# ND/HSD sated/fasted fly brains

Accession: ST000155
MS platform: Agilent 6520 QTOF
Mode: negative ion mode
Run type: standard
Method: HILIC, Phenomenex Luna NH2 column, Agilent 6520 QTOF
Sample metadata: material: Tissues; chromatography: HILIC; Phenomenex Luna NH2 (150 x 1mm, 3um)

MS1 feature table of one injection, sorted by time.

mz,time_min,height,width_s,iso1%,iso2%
356.846,29.45,5.3e2,11,-,-
390.812,29.45,5.1e2,8,-,-
177.042,29.46,1.1e3,27,-,-
1031.982,29.46,6.4e2,35,-,-
261.058,29.48,5.8e2,14,-,-
388.818,29.48,5.3e2,8,-,-
276.877,29.48,5.3e2,7,-,-
209.066,29.51,8.8e2,36,-,-
417.069,29.51,5.0e2,9,-,-
115.077,29.53,9.9e2,31,-,-
174.060,29.55,7.3e2,30,-,-
339.033,29.55,5.1e2,36,-,-
193.054,29.56,1.2e3,83,-,-
195.035,29.56,6.5e2,15,-,-
112.986,29.56,5.8e2,22,-,-
440.869,29.56,5.1e2,10,-,-
533.811,29.58,5.9e2,20,-,-
195.032,29.58,5.0e2,8,-,-
209.068,29.60,8.7e2,15,-,-
212.918,29.60,7.5e2,7,-,-
457.831,29.60,6.9e2,21,-,-
552.814,29.60,6.9e2,9,-,-
117.001,29.60,5.6e2,30,-,-
259.922,29.60,5.2e2,30,-,-
325.018,29.61,6.6e2,47,-,-
261.057,29.61,5.4e2,5,-,-
120.039,29.63,9.5e2,37,-,-
330.987,29.63,6.5e2,6,-,-
356.991,29.63,5.9e2,8,-,-
969.007,29.63,5.8e2,27,-,-
612.785,29.63,5.1e2,51,-,-
550.762,29.65,8.3e2,7,-,-
168.963,29.65,7.0e2,14,-,-
380.974,29.65,4.9e2,19,-,-
1031.971,29.66,5.4e2,13,-,-
432.834,29.68,5.7e2,7,-,-
345.013,29.68,5.2e2,18,-,-
271.155,29.70,5.2e2,23,-,-
94.981,29.70,5.0e2,24,-,-
272.881,29.71,6.5e2,57,-,-
290.908,29.73,5.5e2,11,-,-
533.806,29.73,5.0e2,9,-,-
372.866,29.75,9.3e2,77,-,-
330.989,29.75,8.8e2,25,-,-
212.913,29.75,8.3e2,6,-,-
413.829,29.75,6.1e2,12,-,-
431.834,29.76,7.2e2,47,-,-
275.106,29.76,6.9e2,34,-,-
281.249,29.76,5.0e2,7,-,-
552.816,29.78,7.6e2,24,-,-
311.900,29.80,9.8e2,16,-,-
235.180,29.81,1.1e3,14,-,-
318.889,29.81,4.8e2,12,-,-
312.982,29.83,6.7e2,16,-,-
174.057,29.85,6.4e2,15,-,-
345.007,29.85,5.3e2,7,-,-
415.869,29.85,5.2e2,15,-,-
969.001,29.86,6.9e2,125,-,-
727.992,29.86,5.7e2,95,-,-
268.152,29.86,5.3e2,10,-,-
120.039,29.88,1.1e3,27,-,-
908.053,29.88,4.9e2,11,-,-
442.869,29.90,5.5e2,18,-,-
209.065,29.91,8.3e2,12,-,-
256.237,29.91,6.3e2,57,-,-
211.926,29.91,5.1e2,15,-,-
192.902,29.93,1.2e3,9,-,-
249.023,29.93,1.1e3,16,-,-
227.203,29.93,6.7e2,34,-,-
350.110,29.93,6.0e2,9,-,-
284.270,29.93,5.9e2,8,-,-
194.908,29.95,1.2e3,24,-,-
413.822,29.95,6.4e2,12,-,-
112.985,29.95,5.7e2,102,-,-
312.987,29.96,8.4e2,56,-,-
150.935,29.98,1.2e3,27,-,-
173.077,29.98,8.4e2,126,-,-
195.037,29.98,7.7e2,22,-,-
268.901,29.98,5.5e2,12,-,-
281.246,29.98,5.4e2,5,-,-
311.903,30.00,1.2e3,54,-,-
550.770,30.00,7.8e2,28,-,-
261.058,30.00,6.8e2,21,-,-
330.993,30.00,5.7e2,10,-,-
612.785,30.00,5.0e2,40,-,-
457.827,30.00,5.0e2,6,-,-
235.182,30.01,1.1e3,64,-,-
253.018,30.01,9.0e2,8,-,-
353.859,30.01,8.0e2,7,-,-
1016.987,30.01,7.7e2,37,-,-
174.060,30.01,6.0e2,4,-,-
491.798,30.03,5.2e2,25,-,-
193.057,30.05,1.2e3,12,-,-
414.868,30.05,1.2e3,28,-,-
293.177,30.05,1.1e3,66,-,-
137.937,30.05,7.6e2,23,-,-
197.000,30.06,5.2e2,10,-,-
325.023,30.10,8.5e2,8,-,-
533.808,30.13,5.1e2,42,-,-
395.872,30.15,1.0e3,11,-,-
289.909,30.15,7.9e2,58,-,-
256.239,30.15,5.6e2,17,-,-
271.085,30.15,5.5e2,11,-,-
211.925,30.15,5.5e2,10,-,-
253.022,30.16,1.0e3,8,-,-
227.201,30.16,6.8e2,11,-,-
432.828,30.16,5.5e2,17,-,-
442.869,30.18,5.3e2,13,-,-
196.903,30.20,1.0e3,55,-,-
807.990,30.20,7.2e2,68,-,-
199.172,30.20,6.0e2,16,-,-
174.059,30.20,5.9e2,16,-,-
491.803,30.20,5.7e2,20,-,-
171.102,30.20,5.6e2,17,-,-
325.016,30.21,8.4e2,15,-,-
1042.038,30.21,6.7e2,27,-,-
383.116,30.23,5.3e2,8,-,-
594.780,30.26,6.1e2,5,-,-
605.999,30.26,5.7e2,38,-,-
116.960,30.26,5.0e2,10,-,-
388.815,30.28,5.9e2,11,-,-
330.986,30.28,5.5e2,9,-,-
881.027,30.30,5.7e2,41,-,-
241.217,30.30,5.2e2,10,-,-
275.106,30.31,7.0e2,21,-,-
129.092,30.31,5.1e2,17,-,-
209.934,30.33,8.9e2,73,-,-
138.934,30.33,8.3e2,15,-,-
212.919,30.33,5.5e2,10,-,-
271.155,30.33,5.5e2,22,-,-
212.915,30.36,6.2e2,11,-,-
261.057,30.36,6.0e2,15,-,-
318.890,30.36,5.2e2,32,-,-
594.775,30.40,7.0e2,56,-,-
552.816,30.40,6.5e2,19,-,-
414.862,30.41,8.4e2,7,-,-
196.993,30.41,5.4e2,17,-,-
174.061,30.41,5.4e2,6,-,-
365.886,30.41,5.4e2,28,-,-
272.884,30.43,7.6e2,8,-,-
199.171,30.43,6.6e2,12,-,-
413.823,30.43,6.0e2,26,-,-
442.867,30.45,5.8e2,42,-,-
706.993,30.46,6.5e2,102,-,-
281.250,30.46,5.8e2,32,-,-
457.834,30.46,5.3e2,13,-,-
312.981,30.48,8.3e2,5,-,-
330.993,30.48,5.5e2,20,-,-
161.031,30.50,6.5e2,7,-,-
192.068,30.51,5.3e2,11,-,-
271.083,30.51,5.1e2,18,-,-
209.065,30.53,7.4e2,18,-,-
141.016,30.53,7.4e2,12,-,-
272.879,30.53,5.6e2,11,-,-
353.857,30.55,1.0e3,54,-,-
339.038,30.55,5.0e2,7,-,-
256.236,30.56,5.5e2,24,-,-
212.075,30.56,5.2e2,47,-,-
94.981,30.56,5.2e2,39,-,-
491.799,30.56,5.1e2,6,-,-
414.871,30.58,1.1e3,35,-,-
174.058,30.58,6.2e2,14,-,-
275.105,30.60,7.1e2,5,-,-
194.934,30.60,6.5e2,12,-,-
257.925,30.61,5.7e2,36,-,-
958.971,30.63,8.4e2,79,-,-
120.036,30.63,6.5e2,13,-,-
116.963,30.63,6.3e2,52,-,-
1034.991,30.65,1.1e3,151,-,-
150.936,30.65,1.1e3,32,-,-
262.076,30.65,5.8e2,6,-,-
168.963,30.66,7.8e2,17,-,-
241.217,30.66,6.3e2,32,-,-
129.093,30.66,5.6e2,15,-,-
390.814,30.66,5.0e2,19,-,-
432.833,30.68,5.6e2,16,-,-
628.742,30.68,5.2e2,9,-,-
312.990,30.70,6.1e2,7,-,-
227.201,30.71,7.3e2,29,-,-
533.813,30.71,5.1e2,29,-,-
311.901,30.73,1.2e3,35,-,-
212.916,30.73,7.2e2,15,-,-
272.883,30.73,6.4e2,19,-,-
195.038,30.73,6.1e2,14,-,-
275.108,30.73,6.0e2,23,-,-
293.176,30.75,8.6e2,29,-,-
605.996,30.75,5.9e2,14,-,-
550.769,30.75,5.8e2,22,-,-
137.936,30.76,7.1e2,21,-,-
268.898,30.78,7.5e2,9,-,-
120.038,30.80,8.9e2,9,-,-
312.987,30.80,7.7e2,35,-,-
152.931,30.80,5.8e2,17,-,-
199.172,30.80,5.7e2,23,-,-
431.830,30.80,4.9e2,18,-,-
536.805,30.81,6.9e2,39,-,-
114.926,30.81,6.4e2,9,-,-
350.108,30.81,6.2e2,16,-,-
271.083,30.81,5.6e2,16,-,-
491.803,30.81,5.1e2,14,-,-
165.020,30.85,1.1e3,21,-,-
212.920,30.88,6.4e2,8,-,-
209.068,30.90,8.4e2,31,-,-
174.059,30.90,7.1e2,25,-,-
794.008,30.90,6.0e2,108,-,-
325.018,30.91,6.7e2,23,-,-
289.911,30.91,5.1e2,8,-,-
397.865,30.93,1.2e3,58,-,-
227.200,30.95,6.8e2,7,-,-
263.039,30.95,6.3e2,5,-,-
417.071,30.95,6.0e2,16,-,-
536.809,30.95,5.9e2,18,-,-
339.033,30.95,5.7e2,14,-,-
476.840,30.96,9.5e2,109,42,-
270.938,30.96,6.1e2,8,-,-
152.932,30.96,6.0e2,20,-,-
271.155,30.96,5.2e2,13,-,-
214.915,31.00,1.0e3,24,-,-
908.050,31.00,5.6e2,9,-,-
1003.924,31.00,5.2e2,24,-,-
338.901,31.01,7.0e2,7,-,-
366.886,31.03,1.1e3,73,-,-
365.887,31.03,6.6e2,45,-,-
256.236,31.03,6.1e2,37,-,-
235.181,31.05,8.7e2,22,-,-
257.926,31.05,5.9e2,27,-,-
155.061,31.05,5.0e2,48,-,-
175.164,31.06,4.9e2,34,-,-
196.902,31.08,8.8e2,9,-,-
414.863,31.08,7.2e2,6,-,-
139.005,31.08,5.8e2,9,-,-
272.884,31.08,5.4e2,5,-,-
552.813,31.10,6.9e2,44,-,-
263.044,31.11,7.3e2,20,-,-
209.065,31.11,6.3e2,10,-,-
290.902,31.11,5.6e2,9,-,-
338.895,31.13,8.4e2,11,-,-
199.169,31.13,8.3e2,38,-,-
150.938,31.13,7.9e2,26,-,-
192.071,31.15,5.8e2,23,-,-
356.994,31.16,6.4e2,18,-,-
312.988,31.18,7.8e2,23,-,-
209.934,31.18,7.2e2,32,-,-
275.107,31.18,6.6e2,68,-,-
414.870,31.20,9.4e2,35,-,-
1016.985,31.20,9.0e2,59,47,-
194.904,31.20,9.0e2,9,-,-
354.856,31.20,7.2e2,21,-,-
325.015,31.21,9.1e2,14,-,-
417.074,31.23,6.5e2,20,-,-
196.992,31.23,4.9e2,8,-,-
150.935,31.26,9.5e2,10,-,-
195.033,31.26,5.5e2,5,-,-
214.913,31.28,1.1e3,34,-,-
253.018,31.28,1.1e3,18,-,-
152.929,31.28,5.6e2,6,-,-
289.910,31.28,5.3e2,9,-,-
209.069,31.30,9.7e2,67,-,-
311.904,31.30,7.6e2,18,-,-
807.991,31.30,7.4e2,18,-,-
241.215,31.30,5.3e2,15,-,-
398.865,31.31,7.9e2,12,-,-
1031.973,31.33,6.4e2,32,-,-
442.865,31.33,5.8e2,23,-,-
205.158,31.35,6.3e2,52,-,-
212.073,31.35,5.8e2,40,-,-
114.927,31.38,7.5e2,44,-,-
211.927,31.38,4.9e2,27,-,-
171.102,31.40,5.6e2,9,-,-
289.906,31.41,5.6e2,24,-,-
1016.986,31.43,9.8e2,66,-,-
413.825,31.43,5.7e2,31,-,-
199.172,31.45,7.0e2,10,-,-
261.058,31.46,9.8e2,36,-,-
195.042,31.48,5.0e2,8,-,-
196.902,31.50,9.2e2,17,-,-
338.896,31.50,9.0e2,46,-,-
212.917,31.50,6.5e2,9,-,-
550.764,31.50,5.0e2,25,-,-
337.898,31.51,1.1e3,32,-,-
235.183,31.51,9.1e2,18,-,-
605.994,31.51,5.3e2,22,-,-
330.990,31.53,5.4e2,14,-,-
137.938,31.55,7.8e2,4,-,-
272.880,31.55,6.3e2,33,-,-
293.174,31.55,5.5e2,23,-,-
318.890,31.55,4.9e2,11,-,-
150.935,31.56,1.2e3,8,-,-
398.861,31.56,7.5e2,13,-,-
214.913,31.58,8.4e2,17,-,-
112.985,31.58,7.1e2,26,-,-
552.817,31.58,6.3e2,25,-,-
457.835,31.58,6.1e2,13,-,-
827.982,31.58,5.2e2,32,-,-
115.076,31.60,1.1e3,17,-,-
212.913,31.60,7.8e2,8,-,-
289.912,31.61,6.0e2,16,-,-
271.082,31.61,5.4e2,31,-,-
281.249,31.63,5.6e2,61,-,-
212.917,31.65,8.4e2,9,-,-
354.856,31.65,7.8e2,19,-,-
325.020,31.65,5.4e2,4,-,-
141.015,31.65,5.2e2,17,-,-
110.977,31.65,5.0e2,21,-,-
263.043,31.65,4.9e2,15,-,-
139.006,31.66,9.2e2,72,-,-
233.043,31.66,6.3e2,23,-,-
312.984,31.66,6.0e2,17,-,-
212.075,31.66,5.2e2,14,-,-
94.981,31.66,5.1e2,14,-,-
257.926,31.66,4.9e2,6,-,-
312.902,31.68,1.1e3,107,-,-
535.807,31.68,7.2e2,54,-,-
311.900,31.70,8.4e2,6,-,-
195.033,31.70,6.7e2,21,-,-
536.803,31.76,5.3e2,11,-,-
395.872,31.80,7.1e2,7,-,-
227.202,31.80,6.6e2,70,-,-
431.833,31.80,5.9e2,46,-,-
212.079,31.80,5.5e2,7,-,-
351.104,31.80,5.2e2,10,-,-
606.004,31.83,5.5e2,11,-,-
550.770,31.88,5.0e2,16,-,-
263.038,31.90,7.2e2,12,-,-
476.843,31.91,6.7e2,34,-,-
211.063,31.91,5.2e2,14,-,-
199.169,31.91,5.2e2,17,-,-
413.829,31.93,6.0e2,7,-,-
114.926,31.93,5.5e2,17,-,-
388.817,31.93,5.2e2,28,-,-
271.085,31.95,5.6e2,11,-,-
150.937,31.96,1.0e3,28,-,-
417.073,31.96,6.8e2,31,-,-
552.811,31.96,5.5e2,15,-,-
214.913,31.98,1.2e3,37,-,-
205.160,31.98,5.4e2,18,-,-
289.911,31.98,5.3e2,5,-,-
330.994,32.01,6.7e2,16,-,-
968.999,32.01,6.7e2,27,-,-
413.821,32.01,5.6e2,18,-,-
116.963,32.01,5.3e2,16,-,-
135.969,32.05,6.0e2,12,-,-
330.989,32.05,6.0e2,26,-,-
287.911,32.06,1.2e3,100,-,-
372.867,32.06,7.1e2,29,-,-
209.936,32.06,6.6e2,4,-,-
290.905,32.06,5.7e2,30,-,-
209.066,32.08,8.5e2,15,-,-
233.047,32.08,6.0e2,6,-,-
338.900,32.10,6.7e2,5,-,-
137.937,32.10,6.4e2,18,-,-
256.236,32.10,6.4e2,47,-,-
212.074,32.10,5.8e2,25,-,-
325.022,32.10,5.5e2,11,-,-
345.014,32.10,4.9e2,12,-,-
397.864,32.11,1.0e3,35,-,-
476.837,32.11,8.0e2,19,-,-
994.031,32.13,5.9e2,29,-,-
141.016,32.13,5.7e2,25,-,-
281.250,32.15,4.9e2,13,-,-
161.027,32.15,4.9e2,21,-,-
395.867,32.16,7.7e2,109,-,-
338.894,32.16,5.9e2,5,-,-
605.992,32.18,6.0e2,24,-,-
138.934,32.18,5.0e2,22,-,-
398.864,32.20,7.9e2,51,-,-
152.931,32.20,7.2e2,21,-,-
205.160,32.20,5.6e2,7,-,-
235.181,32.21,1.1e3,55,-,-
212.916,32.21,7.5e2,8,-,-
174.059,32.21,5.1e2,15,-,-
337.898,32.23,1.1e3,35,-,-
476.842,32.23,9.8e2,11,-,-
289.907,32.23,5.6e2,18,-,-
150.935,32.25,1.0e3,19,-,-
312.986,32.25,8.1e2,118,-,-
272.881,32.25,7.1e2,56,-,-
212.078,32.25,6.4e2,5,-,-
293.179,32.25,5.4e2,59,-,-
116.961,32.25,5.4e2,6,-,-
115.078,32.26,7.6e2,10,-,-
338.901,32.26,7.0e2,7,-,-
195.036,32.26,5.5e2,7,-,-
110.976,32.28,5.1e2,31,-,-
141.015,32.28,5.0e2,13,-,-
168.963,32.28,4.9e2,15,-,-
199.168,32.31,6.7e2,9,-,-
205.158,32.31,5.1e2,17,-,-
552.820,32.33,5.4e2,25,-,-
536.806,32.35,7.2e2,43,-,-
271.085,32.36,6.2e2,31,-,-
94.980,32.36,5.1e2,8,-,-
194.905,32.38,1.1e3,9,-,-
233.044,32.38,5.9e2,19,-,-
827.984,32.40,6.3e2,32,-,-
129.092,32.40,6.3e2,19,-,-
969.015,32.40,5.8e2,8,-,-
286.100,32.40,5.0e2,11,-,-
137.935,32.41,5.6e2,13,-,-
263.038,32.41,5.3e2,8,-,-
